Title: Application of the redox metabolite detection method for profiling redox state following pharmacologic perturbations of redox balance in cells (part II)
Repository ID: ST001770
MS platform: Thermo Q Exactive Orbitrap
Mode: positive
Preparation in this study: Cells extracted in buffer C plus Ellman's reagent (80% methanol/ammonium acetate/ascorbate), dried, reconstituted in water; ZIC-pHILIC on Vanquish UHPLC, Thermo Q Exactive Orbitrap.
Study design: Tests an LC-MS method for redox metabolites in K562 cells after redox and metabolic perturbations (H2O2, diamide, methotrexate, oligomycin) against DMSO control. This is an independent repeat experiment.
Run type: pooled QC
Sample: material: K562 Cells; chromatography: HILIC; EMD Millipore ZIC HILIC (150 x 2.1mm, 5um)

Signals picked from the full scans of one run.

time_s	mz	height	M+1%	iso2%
1167	226.180	6.1e4	-	-
1169	290.883	9.7e5	-	-
1169	343.144	7.1e5	26	-
1169	356.855	6.7e5	-	-
1169	184.920	5.8e5	-	-
1169	396.848	4.5e5	-	-
1169	462.819	3.0e5	-	-
1169	339.263	2.8e5	-	-
1169	334.873	1.7e5	-	-
1169	418.855	1.3e5	-	-
1169	224.912	1.3e5	-	-
1169	84.911	1.1e5	-	-
1169	284.196	6.4e4	-	-
1169	150.112	5.4e4	-	-
1169	312.891	5.0e4	-	-
1169	228.195	4.8e4	-	-
1171	306.857	5.1e5	-	-
1171	372.829	3.8e5	-	-
1171	412.822	3.0e5	-	-
1171	146.925	2.9e5	-	-
1171	145.931	5.3e4	-	-
1171	86.909	4.9e4	-	-
1173	266.865	8.5e5	-	-
1173	200.894	5.7e5	-	-
1173	322.831	4.8e5	-	-
1173	388.803	3.3e5	-	-
1173	428.795	2.0e5	-	-
1173	268.863	1.3e5	-	-
1173	166.107	4.9e4	-	-
1176	282.839	1.0e6	-	-
1176	382.795	2.4e5	-	-
1176	404.777	2.3e5	-	-
1176	284.837	2.2e5	-	-
1176	542.690	1.4e5	-	-
1176	344.839	6.7e4	-	-
1176	444.795	6.1e4	-	-
1178	78.956	5.4e5	-	-
1178	338.805	4.2e5	-	-
1178	420.751	2.6e5	-	-
1178	558.663	1.5e5	-	-
1178	340.803	1.2e5	-	-
1178	476.717	1.1e5	-	-
1178	482.752	1.0e5	-	-
1178	582.707	8.9e4	-	-
1178	544.752	8.2e4	-	-
1178	422.749	7.7e4	-	-
1178	384.793	6.6e4	-	-
1178	478.715	6.3e4	-	-
1178	606.752	6.1e4	-	-
1178	758.570	4.8e4	-	-
1180	520.708	1.0e5	-	-
1180	782.618	7.6e4	-	-
1180	762.634	6.6e4	-	-
1180	160.894	5.8e4	-	-
1180	720.617	5.7e4	-	-
1180	644.707	5.5e4	-	-
1180	820.573	5.5e4	-	-
1180	160.908	5.0e4	-	-
1182	332.161	5.4e5	18	-
1182	398.769	4.6e5	-	-
1182	356.777	2.7e5	-	-
1182	218.865	2.6e5	-	-
1182	498.725	2.1e5	-	-
1182	360.813	2.0e5	-	-
1182	460.769	2.0e5	-	-
1182	598.681	1.6e5	-	-
1182	492.691	1.4e5	-	-
1182	438.723	1.3e5	-	-
1182	562.723	9.2e4	-	-
1182	462.768	7.2e4	-	-
1182	600.680	6.7e4	-	-
1182	738.592	6.4e4	-	-
1182	362.811	5.8e4	-	-
1184	354.779	7.1e5	-	-
1184	436.725	3.6e5	-	-
1184	260.857	2.3e5	-	-
1184	560.725	2.2e5	-	-
1184	622.725	1.6e5	-	-
1184	400.767	1.5e5	-	-
1184	698.636	1.3e5	-	-
1184	176.865	1.1e5	-	-
1184	636.637	1.1e5	-	-
1184	538.680	1.1e5	-	-
1184	500.723	1.0e5	-	-
1184	760.636	9.5e4	-	-
1184	418.739	9.2e4	-	-
1184	836.547	8.9e4	-	-
1184	250.843	8.2e4	-	-
1184	302.809	7.7e4	-	-
1184	898.549	6.3e4	-	-
1184	245.978	6.3e4	-	-
1184	262.855	6.1e4	-	-
1184	718.609	6.1e4	-	-
1184	580.697	6.0e4	-	-
1184	162.905	5.7e4	-	-
1184	780.610	5.6e4	-	-
1184	607.668	5.2e4	-	-
1184	936.503	5.0e4	-	-
1184	176.861	4.9e4	-	-
1184	80.954	4.7e4	-	-
